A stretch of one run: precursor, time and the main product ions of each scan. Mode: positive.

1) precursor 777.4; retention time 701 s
[158.7,264],[183.8,379],[192.8,270],[213.3,276],[226.6,1000],[298.5,345],[384.6,230],[384.7,253],[386.7,442],[404.7,466],[432.6,236],[447.3,230],[447.7,253],[459.7,253],[506.4,333],[526.3,264],[543.7,241],[645.7,224],[657.7,224],[659.6,264],[678.5,230],[688.4,293],[705.5,241],[707.4,247],[734.4,293],[773.5,230],[774.4,270],[775.4,253]

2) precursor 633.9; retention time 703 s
[83.6,95],[115.8,83],[121.0,66],[123.9,85],[144.9,81],[158.7,277],[197.8,77],[203.0,61],[222.8,71],[226.6,1000],[236.8,66],[263.9,61],[265.5,71],[294.5,69],[305.3,74],[330.7,63],[361.7,72],[362.4,183],[363.4,63],[378.6,63],[406.7,72],[482.4,69],[518.5,68],[564.6,63],[568.6,66],[570.7,97],[576.5,72],[633.6,63]

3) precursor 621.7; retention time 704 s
[158.7,244],[166.8,244],[214.7,239],[216.6,433],[219.8,250],[226.6,233],[264.3,283],[271.8,217],[306.7,272],[308.5,217],[310.8,428],[325.7,239],[337.8,794],[338.8,472],[352.4,222],[366.4,217],[378.7,244],[481.6,300],[492.6,217],[546.3,222],[617.5,217],[617.6,272],[618.5,306],[618.6,300],[619.5,256],[619.5,328],[619.6,350],[621.7,1000]

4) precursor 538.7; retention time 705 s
[106.3,132],[132.8,129],[136.9,132],[142.7,160],[164.8,129],[184.7,160],[188.8,147],[209.7,141],[268.6,132],[283.9,147],[301.9,116],[310.8,166],[320.7,166],[331.7,132],[348.6,129],[367.6,116],[405.7,160],[503.8,122],[506.5,116],[506.5,144],[534.6,160],[535.5,125],[536.4,147],[538.4,157],[538.4,125],[538.5,116],[538.7,1000],[538.8,119]

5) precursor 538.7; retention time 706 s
[74.8,216],[125.5,144],[134.9,186],[158.7,242],[162.8,161],[171.9,199],[176.9,191],[192.8,186],[196.8,148],[217.9,144],[226.6,174],[229.7,165],[256.9,186],[310.8,174],[317.7,144],[365.8,169],[400.6,148],[406.6,148],[448.7,140],[476.6,169],[496.6,237],[522.5,191],[535.5,144],[536.5,259],[536.8,157],[538.7,1000],[538.8,178],[539.1,182]

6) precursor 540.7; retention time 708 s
[120.9,139],[134.8,121],[146.0,168],[153.9,179],[159.7,121],[178.8,111],[197.8,182],[226.6,182],[234.9,118],[238.8,150],[266.7,157],[270.6,132],[284.9,129],[304.8,143],[310.8,114],[325.8,125],[337.7,125],[409.2,146],[414.7,164],[480.6,164],[496.6,129],[504.6,132],[536.6,146],[538.5,129],[538.7,1000],[540.6,139],[540.6,125],[540.7,589]

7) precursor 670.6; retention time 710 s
[158.7,375],[194.9,358],[226.6,883],[241.9,533],[256.8,375],[263.7,342],[294.5,375],[310.8,433],[336.4,342],[336.6,425],[362.4,358],[375.8,442],[397.0,342],[430.3,333],[447.2,492],[460.6,392],[465.5,358],[466.4,325],[519.7,858],[529.7,333],[613.6,400],[639.0,475],[656.2,375],[666.7,333],[668.4,567],[668.6,625],[668.7,1000],[670.6,483]

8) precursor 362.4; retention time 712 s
[70.7,102],[103.9,149],[158.7,1000],[168.8,140],[212.5,134],[222.3,99],[226.6,272],[232.8,102],[234.7,96],[238.8,108],[249.7,85],[249.8,88],[264.7,94],[274.7,94],[292.7,111],[293.8,94],[305.7,82],[316.7,82],[332.0,126],[336.6,152],[344.7,149],[359.0,131],[359.8,94],[360.7,216],[360.7,307],[362.6,91],[362.7,245],[362.7,172]

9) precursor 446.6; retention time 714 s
[134.8,157],[158.7,233],[173.7,143],[176.8,152],[188.7,229],[192.8,197],[201.8,161],[223.8,148],[236.8,139],[248.7,130],[258.6,233],[272.8,206],[280.8,121],[334.7,273],[336.6,166],[345.7,143],[358.7,184],[375.4,197],[380.7,148],[388.6,135],[399.6,188],[440.5,184],[443.6,148],[444.6,247],[444.6,421],[444.7,323],[446.6,1000],[446.7,157]

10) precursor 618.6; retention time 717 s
[63.4,321],[122.9,336],[150.9,321],[183.9,450],[226.6,618],[278.7,328],[306.7,374],[310.8,1000],[310.9,389],[311.9,481],[334.6,328],[346.7,321],[360.9,374],[367.4,336],[460.7,366],[482.4,420],[516.7,359],[526.7,351],[536.1,313],[564.6,328],[574.3,321],[600.6,344],[615.6,557],[616.4,382],[616.5,519],[616.6,321],[616.6,473],[618.6,527]

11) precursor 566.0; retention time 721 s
[89.3,69],[102.2,69],[108.6,53],[110.3,54],[158.7,537],[159.7,73],[175.7,61],[195.8,53],[204.3,77],[206.8,53],[216.5,54],[222.8,53],[226.6,1000],[259.6,64],[281.9,60],[282.8,56],[283.9,62],[291.8,53],[310.8,56],[330.8,61],[372.7,54],[434.1,53],[488.7,56],[562.1,69],[562.5,90],[563.5,64],[564.5,65],[564.5,86]

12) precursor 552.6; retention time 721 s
[86.0,333],[101.9,375],[122.9,392],[128.0,358],[140.8,375],[158.7,433],[226.6,300],[237.9,458],[251.8,375],[271.7,458],[276.8,308],[280.8,325],[282.7,333],[378.6,425],[378.7,283],[418.6,275],[418.7,333],[419.7,275],[435.4,283],[468.5,292],[484.6,317],[486.6,308],[535.8,308],[549.8,392],[550.0,317],[550.8,283],[552.5,325],[552.6,1000]

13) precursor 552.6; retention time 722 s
[137.8,120],[158.7,241],[167.8,135],[196.8,120],[216.6,259],[226.6,358],[256.7,150],[266.5,153],[272.8,128],[278.8,131],[288.5,139],[326.7,179],[412.6,120],[430.6,131],[434.7,131],[463.7,131],[489.5,150],[494.7,161],[503.0,128],[507.6,135],[548.5,131],[549.8,361],[550.5,259],[550.8,128],[552.4,146],[552.6,1000],[552.7,168],[552.8,182]

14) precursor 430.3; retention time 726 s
[68.0,108],[90.8,192],[122.9,119],[124.1,79],[152.9,127],[156.2,111],[158.7,1000],[220.8,111],[226.6,352],[243.9,87],[244.7,89],[275.7,106],[310.8,108],[312.8,89],[318.7,108],[356.7,100],[360.7,135],[364.5,87],[372.6,103],[372.8,117],[384.7,111],[388.6,114],[414.7,108],[427.7,98],[428.7,263],[428.7,114],[430.6,98],[430.6,388]

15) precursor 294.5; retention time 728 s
[76.2,148],[90.8,132],[158.7,1000],[160.9,160],[176.9,167],[220.8,160],[222.8,191],[223.0,70],[226.6,276],[231.7,148],[233.8,152],[269.5,152],[292.7,132],[292.7,89],[294.7,66],[294.7,39]

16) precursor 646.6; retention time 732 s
[134.9,178],[158.7,228],[200.9,241],[206.8,178],[216.7,166],[226.6,336],[337.8,199],[338.7,170],[340.8,166],[342.9,166],[370.6,237],[379.4,232],[440.6,183],[472.7,203],[473.6,183],[486.5,178],[502.6,303],[614.6,199],[642.6,506],[643.6,183],[643.6,361],[644.4,191],[644.5,278],[644.5,382],[644.6,282],[644.6,286],[646.5,261],[646.6,1000]

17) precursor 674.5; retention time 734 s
[67.0,248],[101.4,353],[106.9,261],[134.8,340],[192.8,268],[226.6,438],[270.6,412],[354.4,274],[360.7,248],[361.7,288],[362.4,248],[382.7,314],[430.3,268],[438.5,255],[501.8,484],[502.8,444],[519.7,1000],[520.7,484],[542.6,268],[557.7,261],[599.6,268],[610.7,261],[670.4,392],[670.6,392],[671.4,288],[671.6,353],[672.6,399],[674.6,392]

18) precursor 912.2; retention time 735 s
[162.9,82],[192.8,153],[226.6,282],[284.5,96],[352.4,82],[395.6,100],[408.7,88],[430.3,86],[431.3,94],[435.6,84],[498.2,115],[503.2,107],[516.6,92],[572.4,88],[584.7,84],[685.8,94],[695.5,107],[779.4,88],[830.4,109],[842.1,79],[844.4,1000],[844.5,140],[845.4,282],[846.4,299],[869.3,123],[912.3,111],[912.4,153],[912.5,174]

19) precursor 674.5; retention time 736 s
[143.8,405],[149.9,242],[180.8,214],[218.6,253],[220.9,230],[226.6,230],[262.8,264],[265.6,214],[278.7,208],[289.8,253],[314.7,230],[332.7,247],[333.8,247],[334.7,225],[402.4,236],[416.6,242],[494.5,315],[501.8,798],[502.2,230],[502.8,416],[519.7,1000],[520.7,590],[610.6,236],[611.6,309],[670.4,225],[670.6,219],[671.6,399],[672.5,259]

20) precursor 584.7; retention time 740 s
[98.0,191],[99.7,174],[106.8,385],[134.8,220],[150.8,220],[158.7,174],[171.6,199],[176.8,237],[226.6,343],[238.8,216],[254.9,195],[276.7,195],[310.8,212],[331.7,191],[348.7,212],[416.8,186],[518.6,186],[541.0,182],[542.0,237],[542.4,208],[552.0,178],[582.4,182],[582.5,182],[582.7,623],[583.0,229],[584.5,360],[584.7,1000],[584.7,220]

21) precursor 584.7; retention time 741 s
[108.8,147],[109.1,144],[139.9,201],[158.7,176],[162.9,183],[174.7,173],[218.6,201],[226.6,356],[242.6,291],[242.7,158],[243.6,176],[258.8,144],[272.7,144],[279.8,173],[282.8,151],[299.8,191],[309.6,144],[326.5,241],[485.6,187],[516.5,155],[524.6,151],[580.6,158],[581.5,173],[582.5,158],[582.7,482],[584.5,191],[584.6,191],[584.7,1000]

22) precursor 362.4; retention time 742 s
[55.2,271],[90.8,406],[108.9,75],[141.8,301],[142.8,353],[148.9,256],[158.7,1000],[193.7,120],[195.8,353],[218.7,233],[226.6,947],[234.8,278],[248.8,346],[274.7,165],[327.7,293],[339.4,240],[354.1,83],[359.8,203],[360.6,165],[360.7,451],[362.6,564],[362.7,105],[362.7,368]

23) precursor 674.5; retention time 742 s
[88.1,363],[103.2,313],[136.9,285],[198.7,246],[216.8,352],[226.6,291],[243.6,279],[269.6,257],[279.9,335],[298.7,274],[399.7,240],[418.6,251],[420.7,279],[434.2,251],[448.7,357],[481.8,251],[501.8,464],[502.8,391],[519.7,1000],[520.7,648],[599.6,257],[637.5,268],[653.6,262],[654.3,296],[670.5,570],[670.6,536],[672.4,251],[674.5,268]

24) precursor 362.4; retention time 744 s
[56.5,362],[61.1,181],[90.8,638],[103.3,319],[117.9,391],[155.6,290],[158.7,1000],[159.7,218],[168.7,355],[178.8,283],[226.6,188],[227.2,152],[227.5,80],[227.9,254],[231.8,87],[242.5,174],[249.8,225],[254.8,268],[258.8,203],[274.7,333],[276.7,283],[360.7,362],[360.7,239],[362.6,319],[362.7,232],[362.7,239]

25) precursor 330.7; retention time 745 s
[82.7,81],[91.3,395],[122.9,314],[129.8,339],[204.8,274],[231.2,242],[271.6,48],[286.2,298],[328.4,89],[329.1,314],[330.7,1000],[330.8,403]

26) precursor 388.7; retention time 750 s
[105.8,318],[137.8,328],[140.8,292],[160.0,172],[160.7,266],[177.8,151],[178.7,219],[192.8,224],[206.8,161],[226.2,198],[231.5,177],[234.8,167],[279.9,208],[282.7,240],[286.7,203],[295.9,188],[297.6,172],[328.7,177],[330.7,156],[337.4,229],[340.7,167],[344.6,266],[352.2,188],[385.6,266],[385.8,188],[386.6,172],[386.7,198],[388.7,1000]

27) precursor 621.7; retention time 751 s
[122.9,107],[123.8,169],[148.9,121],[158.7,260],[187.9,130],[216.6,118],[226.6,488],[248.8,104],[268.9,139],[286.0,109],[310.8,234],[311.5,127],[311.8,104],[311.9,139],[337.8,396],[338.8,142],[350.7,133],[360.7,121],[370.6,112],[379.4,124],[415.6,154],[502.6,130],[617.6,130],[618.4,139],[618.5,169],[618.6,136],[621.6,118],[621.7,1000]

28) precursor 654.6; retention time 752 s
[108.8,191],[134.8,163],[158.7,316],[178.4,174],[218.6,160],[226.6,1000],[252.8,145],[284.5,135],[294.5,149],[311.5,152],[311.6,149],[311.9,138],[362.4,142],[380.6,149],[384.6,170],[390.9,181],[420.3,142],[499.7,160],[517.7,213],[518.7,213],[522.9,142],[586.7,167],[594.6,170],[652.6,411],[654.4,142],[654.6,135],[654.6,830],[654.7,142]

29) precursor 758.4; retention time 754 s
[48.9,300],[108.9,475],[148.9,281],[183.8,281],[216.6,363],[224.8,281],[226.6,650],[272.9,719],[275.8,269],[276.8,281],[294.5,306],[307.8,294],[362.4,519],[364.8,369],[364.8,369],[365.8,381],[367.8,269],[432.3,288],[465.5,300],[543.7,356],[620.5,331],[755.5,725],[755.6,413],[756.5,387],[756.6,281],[756.9,306],[758.3,275],[758.4,1000]

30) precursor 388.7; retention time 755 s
[122.9,164],[123.8,160],[148.8,178],[177.4,151],[192.8,178],[200.8,146],[204.8,205],[215.8,142],[226.8,183],[229.1,224],[231.5,142],[232.8,192],[252.8,173],[255.7,160],[272.8,123],[280.0,224],[286.7,329],[290.3,205],[295.9,283],[300.8,242],[304.8,219],[318.7,155],[330.7,132],[331.8,137],[342.7,96],[386.6,164],[388.7,1000],[388.7,205]

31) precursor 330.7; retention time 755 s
[114.9,287],[142.9,328],[203.8,262],[290.6,197],[328.7,238],[330.7,1000]

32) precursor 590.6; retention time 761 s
[69.0,88],[95.4,92],[149.9,84],[164.8,95],[226.6,63],[246.8,79],[251.7,61],[333.6,85],[404.8,88],[406.6,82],[416.7,59],[440.5,59],[450.6,59],[502.1,61],[502.6,63],[529.7,63],[555.3,85],[555.4,80],[586.6,63],[586.7,101],[587.6,76],[588.4,59],[588.5,69],[588.6,103],[590.4,77],[590.5,116],[590.6,1000],[590.7,88]

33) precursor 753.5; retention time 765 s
[128.8,82],[136.3,98],[155.7,86],[178.9,106],[180.8,170],[183.8,104],[190.8,92],[206.6,90],[210.8,90],[234.7,150],[252.7,1000],[252.7,94],[253.7,324],[269.5,90],[270.7,230],[314.5,90],[360.7,100],[364.6,84],[364.7,92],[376.7,88],[388.8,92],[390.7,88],[409.6,100],[565.6,98],[610.5,108],[750.5,84],[751.9,88],[753.5,106]

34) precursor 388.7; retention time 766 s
[121.8,436],[143.8,290],[148.8,468],[187.8,363],[193.8,105],[210.8,97],[220.8,323],[227.6,194],[229.8,355],[250.8,177],[297.0,169],[297.1,89],[300.3,129],[308.7,266],[318.7,250],[318.7,274],[323.7,194],[328.7,379],[328.8,274],[330.7,290],[331.7,314],[339.9,169],[340.7,339],[371.2,290],[386.6,331],[386.7,169],[388.7,1000],[388.7,298]

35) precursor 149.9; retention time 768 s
[55.2,385],[58.6,48],[83.4,423],[97.8,96],[98.5,289],[104.9,250],[105.9,529],[111.1,96],[119.9,414],[119.9,490],[120.9,808],[120.9,173],[131.9,519],[132.9,529],[132.9,923],[133.9,1000],[134.9,279],[135.2,106],[149.9,442]

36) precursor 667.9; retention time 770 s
[158.7,240],[214.0,298],[226.6,1000],[227.6,211],[247.5,322],[294.5,251],[333.5,222],[352.5,275],[362.4,924],[364.4,287],[376.7,263],[430.3,591],[444.3,222],[464.4,228],[470.6,240],[488.3,234],[488.5,240],[498.2,269],[507.1,222],[566.1,257],[597.6,269],[663.5,216],[664.4,292],[664.5,263],[665.5,345],[665.7,240],[666.3,228],[667.6,310]

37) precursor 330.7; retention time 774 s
[161.9,365],[172.3,478],[246.5,130],[246.9,113],[274.7,270],[328.7,365],[330.6,278],[330.7,1000]

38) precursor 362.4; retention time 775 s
[90.8,671],[92.8,269],[118.9,248],[122.8,195],[142.4,342],[147.6,208],[158.7,1000],[160.8,242],[181.7,255],[222.7,208],[226.6,745],[226.7,228],[227.6,302],[227.9,34],[250.7,255],[250.8,269],[261.8,376],[261.8,47],[288.7,248],[294.7,275],[303.7,175],[342.7,201],[360.6,222],[362.6,282],[362.7,168]

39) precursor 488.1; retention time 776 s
[122.8,336],[158.7,397],[216.6,534],[218.6,344],[220.8,321],[226.6,1000],[227.6,427],[232.0,366],[243.5,458],[288.7,359],[302.7,336],[314.7,473],[319.1,382],[339.2,336],[366.3,351],[404.3,405],[428.6,321],[431.6,351],[450.5,412],[470.5,397],[484.5,328],[484.5,359],[484.6,481],[485.0,420],[486.5,671],[486.6,382],[486.6,573],[488.5,992]

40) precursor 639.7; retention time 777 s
[107.8,327],[121.0,333],[132.9,264],[158.7,252],[187.1,289],[226.6,1000],[227.6,271],[228.6,252],[236.7,283],[242.5,308],[267.8,264],[269.7,277],[300.5,252],[301.7,289],[310.8,271],[328.7,264],[340.7,302],[340.8,302],[353.8,359],[370.6,258],[396.5,314],[431.2,277],[432.3,352],[622.6,264],[636.3,283],[636.4,466],[637.4,409],[639.4,359]

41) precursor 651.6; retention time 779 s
[69.5,182],[162.0,240],[175.7,224],[216.6,193],[226.6,1000],[239.7,219],[242.6,177],[243.6,360],[252.8,224],[308.6,297],[320.7,203],[354.8,281],[363.4,193],[366.3,229],[367.8,188],[450.6,182],[463.5,177],[465.2,177],[472.2,260],[499.7,260],[557.5,240],[560.0,276],[564.4,260],[594.4,182],[634.4,193],[647.6,182],[648.4,443],[651.6,729]

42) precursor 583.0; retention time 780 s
[68.8,293],[106.8,312],[140.5,431],[158.7,945],[174.7,376],[216.6,330],[224.8,431],[226.6,1000],[234.8,330],[241.2,431],[243.6,688],[244.5,395],[283.8,431],[307.6,376],[309.8,303],[310.8,449],[311.8,367],[312.4,578],[328.7,330],[377.7,376],[394.6,312],[396.6,523],[468.6,367],[508.6,303],[578.5,449],[580.5,560],[580.6,303],[583.0,367]

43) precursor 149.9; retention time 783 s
[49.3,177],[52.8,153],[56.0,258],[63.1,331],[84.4,347],[105.9,363],[116.9,395],[122.9,290],[131.9,371],[131.9,379],[132.0,177],[132.9,1000],[133.8,436],[133.9,444],[134.9,774],[149.9,427]

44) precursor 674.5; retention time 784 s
[155.8,66],[158.7,98],[192.8,60],[226.6,186],[249.8,60],[263.9,94],[279.8,103],[330.3,70],[344.6,59],[362.3,107],[362.6,62],[366.3,59],[379.3,82],[417.7,60],[430.2,65],[486.7,59],[501.7,217],[502.7,157],[519.7,1000],[520.7,168],[521.7,133],[522.7,91],[670.5,73],[670.5,73],[672.5,68],[672.6,92],[674.5,176],[674.6,73]

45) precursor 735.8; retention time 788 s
[72.7,111],[87.4,132],[158.7,160],[216.4,111],[226.6,1000],[227.6,105],[233.6,86],[294.5,189],[352.3,84],[357.3,88],[362.4,307],[380.3,88],[430.2,653],[464.3,84],[466.1,88],[498.1,303],[565.1,86],[566.0,166],[567.0,84],[578.6,109],[601.2,122],[633.9,111],[675.4,151],[701.7,185],[721.4,90],[732.4,233],[733.4,248],[733.5,88]

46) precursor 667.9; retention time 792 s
[111.2,82],[158.7,315],[176.8,84],[184.8,88],[186.9,90],[226.2,96],[226.6,1000],[227.6,90],[275.8,90],[294.5,90],[295.5,82],[330.4,88],[362.4,289],[362.4,102],[430.2,235],[431.2,84],[432.2,80],[465.5,78],[498.1,233],[499.1,84],[500.1,84],[546.3,86],[566.0,135],[633.9,106],[663.6,88],[664.3,80],[665.4,92],[666.4,82]

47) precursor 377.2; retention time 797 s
[136.7,652],[155.7,504],[159.7,615],[177.7,550],[183.3,808],[193.7,1000],[213.7,449],[214.6,826],[229.0,449],[234.8,459],[236.2,468],[238.8,560],[263.9,854],[276.3,514],[279.7,523],[282.4,486],[299.1,523],[307.5,486],[309.4,440],[310.0,449],[310.0,504],[329.4,514],[334.7,468],[335.4,643],[335.7,532],[348.4,523],[362.1,495],[371.3,468]

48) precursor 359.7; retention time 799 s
[52.4,202],[118.3,206],[119.5,202],[120.9,197],[154.7,363],[177.7,1000],[181.7,233],[184.0,247],[185.7,202],[195.7,332],[207.9,233],[211.8,220],[213.7,202],[230.5,197],[232.6,381],[258.0,202],[258.8,211],[263.9,215],[298.1,175],[299.1,229],[302.4,197],[313.4,305],[316.4,197],[329.6,206],[336.2,206],[336.7,175],[338.4,278],[353.6,202]

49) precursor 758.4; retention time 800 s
[73.6,191],[132.9,208],[162.7,253],[166.4,247],[178.9,247],[183.8,253],[226.6,242],[273.7,270],[282.5,230],[304.6,219],[348.4,259],[354.6,287],[364.8,208],[365.8,202],[366.1,253],[366.8,225],[456.6,343],[480.1,219],[489.0,191],[504.3,219],[556.2,202],[624.7,236],[645.9,219],[669.3,219],[712.4,1000],[712.5,292],[713.4,343],[714.4,287]

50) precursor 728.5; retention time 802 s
[114.9,289],[155.8,258],[162.9,271],[178.9,239],[200.8,251],[256.8,214],[291.8,214],[324.7,302],[336.6,233],[336.8,289],[338.8,220],[350.7,208],[364.9,251],[377.8,308],[424.4,208],[472.5,264],[476.4,233],[552.6,201],[555.8,352],[573.7,1000],[574.7,516],[586.7,239],[597.3,251],[625.9,195],[640.4,327],[669.5,321],[724.5,245],[728.3,233]

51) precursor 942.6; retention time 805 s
[118.6,40],[158.7,325],[204.0,437],[418.8,87],[471.0,103],[669.7,294],[707.6,452],[715.7,56],[781.4,262],[803.5,167],[810.2,222],[815.2,286],[845.3,310],[846.4,397],[849.3,222],[858.3,198],[863.4,310],[868.5,325],[902.2,214],[932.0,135],[942.6,1000]

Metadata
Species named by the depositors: Bryozoans and Tunicates
Mass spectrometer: maXis
Study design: Benthic interaction samples (mostly bryozoans and tunicates) were collected from ARMS plates in Moorea.
Preparation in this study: Extracted with ethyl acetate and methanol; UPLC-MS/MS on a Bruker maXis qTOF.
Setting: ARMS plates, Moorea, Pacific Ocean
Extract: ethyl acetate and methanol
Method: UPLC-MS/MS qTOF maXis
Study: Moorea Interactions 2014 UPLC-MS/MS qTOF Maxis
Keywords: Test complete submission
Repository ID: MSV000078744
